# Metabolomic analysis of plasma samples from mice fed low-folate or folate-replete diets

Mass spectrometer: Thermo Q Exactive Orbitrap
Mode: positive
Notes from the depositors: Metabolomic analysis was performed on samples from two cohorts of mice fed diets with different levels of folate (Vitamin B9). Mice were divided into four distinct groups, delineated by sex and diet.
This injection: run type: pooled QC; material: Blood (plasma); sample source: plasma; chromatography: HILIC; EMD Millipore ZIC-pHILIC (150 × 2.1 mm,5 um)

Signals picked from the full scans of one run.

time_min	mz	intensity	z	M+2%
4.27	176.081	1.3e5	-	-
4.27	89.618	8.3e4	-	-
4.29	193.134	3.4e5	-	-
4.29	86.951	1.1e5	-	-
4.29	189.123	1.1e5	-	-
4.31	162.076	7.8e5	-	-
4.31	98.071	3.4e5	-	-
4.31	115.058	2.6e5	-	-
4.31	212.110	1.4e5	-	-
4.31	277.199	1.3e5	-	-
4.31	331.002	1.2e5	-	-
4.31	81.045	1.1e5	-	-
4.31	92.045	9.5e4	-	-
4.35	176.083	2.5e5	-	-
4.35	396.916	1.3e5	-	-
4.35	180.077	1.2e5	-	-
4.35	90.066	9.7e4	-	-
4.35	125.096	8.2e4	-	-
4.37	212.013	1.5e5	-	-
4.37	149.092	1.3e5	-	-
4.37	112.076	1.3e5	-	-
4.37	123.080	9.6e4	-	-
4.39	271.092	2.9e5	-	-
4.39	199.108	1.3e5	-	-
4.39	192.102	1.3e5	-	-
4.39	242.113	1.2e5	-	-
4.39	91.971	1.0e5	-	-
4.41	126.066	1.0e6	1	-
4.41	217.118	5.6e5	-	-
4.43	164.092	3.1e5	-	-
4.43	176.038	2.0e5	-	-
4.43	84.396	1.3e5	-	-
4.43	212.128	1.1e5	-	-
4.43	87.511	1.0e5	-	-
4.43	92.045	8.4e4	-	-
4.45	136.062	5.5e5	-	-
4.45	132.066	3.2e5	-	-
4.45	170.081	1.6e5	-	-
4.45	186.113	1.2e5	-	-
4.45	206.140	9.0e4	-	-
4.47	143.082	1.7e5	-	-
4.47	245.113	8.8e4	-	-
4.49	140.082	4.0e5	-	-
4.49	110.071	2.7e5	-	-
4.49	138.066	2.3e5	-	-
4.49	195.088	1.6e5	-	-
4.49	187.108	1.3e5	-	-
4.49	97.040	1.1e5	-	-
4.49	141.066	9.3e4	-	-
4.49	151.075	8.3e4	-	-
4.51	115.087	7.3e5	-	-
4.51	100.112	1.1e5	-	-
4.51	116.115	9.9e4	-	-
4.53	190.107	2.7e5	-	-
4.53	218.134	1.5e5	-	-
4.53	92.044	1.3e5	-	-
4.53	91.971	9.2e4	-	-
4.53	815.694	9.1e4	-	-
4.53	166.123	8.9e4	-	-
4.55	242.100	6.0e5	-	-
4.55	621.564	1.6e5	-	-
4.55	203.091	1.5e5	-	-
4.55	152.057	1.2e5	-	-
4.55	90.065	9.4e4	-	-
4.57	176.084	5.2e5	-	-
4.57	131.034	4.8e5	-	-
4.57	96.044	9.6e4	-	-
4.57	218.128	9.6e4	-	-
4.57	838.626	8.4e4	-	-
4.57	521.344	8.1e4	-	-
4.59	178.096	5.6e5	-	-
4.59	158.081	3.7e5	-	-
4.59	176.030	2.6e5	-	-
4.59	139.043	2.2e5	-	-
4.59	176.156	1.7e5	-	-
4.59	394.189	1.2e5	-	-
4.59	254.069	1.1e5	-	-
4.59	86.951	9.8e4	-	-
4.61	202.107	4.8e5	-	-
4.61	160.133	1.3e5	-	-
4.61	189.123	1.1e5	-	-
4.63	210.134	2.8e5	-	-
4.63	114.034	2.1e5	-	-
4.63	296.149	1.7e5	-	-
4.63	172.153	1.4e5	-	-
4.63	97.076	9.7e4	-	-
4.63	109.076	9.0e4	-	-
4.63	331.002	8.3e4	-	-
4.65	184.097	3.3e5	-	-
4.65	85.028	2.6e5	-	-
4.65	86.071	2.0e5	-	-
4.65	124.039	1.7e5	-	-
4.65	129.104	1.3e5	-	-
4.65	167.101	1.1e5	-	-
4.65	195.113	1.1e5	-	-
4.65	371.315	1.1e5	-	-
4.65	100.039	1.0e5	-	-
4.65	167.034	9.3e4	-	-
4.65	183.102	9.1e4	-	-
4.67	198.074	5.8e5	-	-
